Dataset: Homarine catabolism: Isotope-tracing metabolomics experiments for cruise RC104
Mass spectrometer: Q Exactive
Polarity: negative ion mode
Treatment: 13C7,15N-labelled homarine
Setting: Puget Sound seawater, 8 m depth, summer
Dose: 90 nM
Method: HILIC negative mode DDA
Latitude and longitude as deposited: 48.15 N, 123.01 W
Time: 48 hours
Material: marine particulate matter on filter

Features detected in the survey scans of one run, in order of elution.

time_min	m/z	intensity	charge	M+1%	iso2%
11.47	204.857	1.6e4	-	-	-
11.47	202.860	1.6e4	-	-	-
11.47	264.836	1.3e4	-	-	-
11.49	136.891	8.3e4	-	-	-
11.49	210.931	7.8e4	-	-	-
11.49	166.835	7.0e4	-	-	-
11.49	166.834	6.3e4	-	-	-
11.49	153.868	5.6e4	-	-	-
11.49	95.956	4.2e4	-	-	-
11.49	168.831	3.7e4	-	-	-
11.49	96.986	2.5e4	-	-	-
11.49	209.934	2.4e4	-	-	-
11.49	168.924	1.8e4	-	-	-
11.49	213.862	1.8e4	-	-	-
11.49	222.823	1.6e4	-	-	-
11.49	132.899	1.6e4	-	-	-
11.49	246.870	1.6e4	-	-	-
11.51	161.841	6.3e4	-	-	-
11.51	171.831	4.8e4	-	-	-
11.51	184.893	4.0e4	-	-	-
11.51	159.844	3.8e4	-	-	-
11.51	228.904	2.7e4	-	-	-
11.51	173.828	2.3e4	-	-	-
11.51	61.026	1.9e4	-	-	-
11.51	377.085	1.9e4	-	-	-
11.51	193.017	1.7e4	-	-	-
11.53	136.862	1.0e5	-	-	-
11.53	158.846	1.0e5	-	-	-
11.53	318.096	8.1e4	-	-	-
11.53	201.801	7.6e4	-	-	-
11.53	152.947	6.9e4	-	-	-
11.53	226.907	3.8e4	-	-	-
11.53	193.815	3.3e4	-	-	-
11.53	176.825	2.1e4	-	-	-
11.53	152.926	2.1e4	-	-	-
11.55	166.927	5.8e4	-	-	-
11.55	208.940	5.0e4	1	24	-
11.55	110.035	4.8e4	-	-	-
11.55	147.067	4.6e4	-	-	-
11.55	172.831	4.1e4	-	-	-
11.55	151.950	4.0e4	-	-	-
11.55	96.983	3.2e4	-	-	-
11.55	71.013	3.0e4	-	-	-
11.55	65.997	2.3e4	-	-	-
11.55	94.963	2.2e4	-	-	-
11.55	256.095	2.1e4	-	-	-
11.55	84.019	2.0e4	-	-	-
11.55	139.050	1.9e4	-	-	-
11.55	226.915	1.7e4	-	-	-
11.55	77.968	1.5e4	-	-	-
11.57	171.005	7.2e4	-	-	-
11.57	101.023	5.0e4	-	-	-
11.57	197.021	3.0e4	-	-	-
11.57	224.918	1.9e4	-	-	-
11.57	321.049	1.8e4	-	-	-
11.57	140.918	1.8e4	-	-	-
11.62	134.959	9.1e4	-	-	-
11.62	172.957	5.3e4	-	-	-
11.62	79.956	2.5e4	-	-	-
11.62	152.970	2.2e4	-	-	-
11.62	142.916	2.1e4	-	-	-
11.62	150.937	1.9e4	-	-	-
11.62	116.019	1.6e4	-	-	-
11.62	211.912	1.5e4	-	-	-
11.62	212.025	1.5e4	-	-	-
11.64	129.018	6.1e4	-	-	-
11.64	163.986	4.1e4	-	-	-
11.64	212.017	2.8e4	-	-	-
11.64	61.036	1.9e4	-	-	-
11.64	154.946	1.6e4	-	-	-
11.64	194.905	1.5e4	-	-	-
11.64	125.004	1.4e4	-	-	-
11.66	95.975	8.0e4	-	-	-
11.66	61.001	7.3e4	-	-	-
11.66	141.000	6.1e4	-	-	-
11.66	61.017	3.0e4	-	-	-
11.66	136.957	1.7e4	-	-	-
11.68	175.060	4.1e4	-	-	-
11.68	90.932	2.3e4	-	-	-
11.68	280.104	1.7e4	-	-	-
11.68	143.034	1.7e4	-	-	-
11.68	157.997	1.4e4	-	-	-
11.71	116.927	9.1e4	-	-	-
11.71	143.915	2.3e4	-	-	-
11.71	191.055	2.1e4	-	-	-
11.71	293.176	1.9e4	-	-	-
11.71	138.031	1.7e4	-	-	-
11.71	117.927	1.4e4	-	-	-
11.71	230.967	1.4e4	-	-	-
11.73	150.958	3.0e4	-	-	-
11.73	256.236	2.4e4	-	-	-
11.73	114.900	2.4e4	-	-	-
11.73	135.960	1.4e4	-	-	-
11.75	145.013	1.8e4	-	-	-
11.75	264.910	1.6e4	-	-	-
11.75	264.943	1.3e4	-	-	-
11.77	174.940	3.3e4	-	-	-
11.77	300.924	2.3e4	-	-	-
11.77	168.014	1.4e4	-	-	-
11.79	120.055	5.3e4	-	-	-
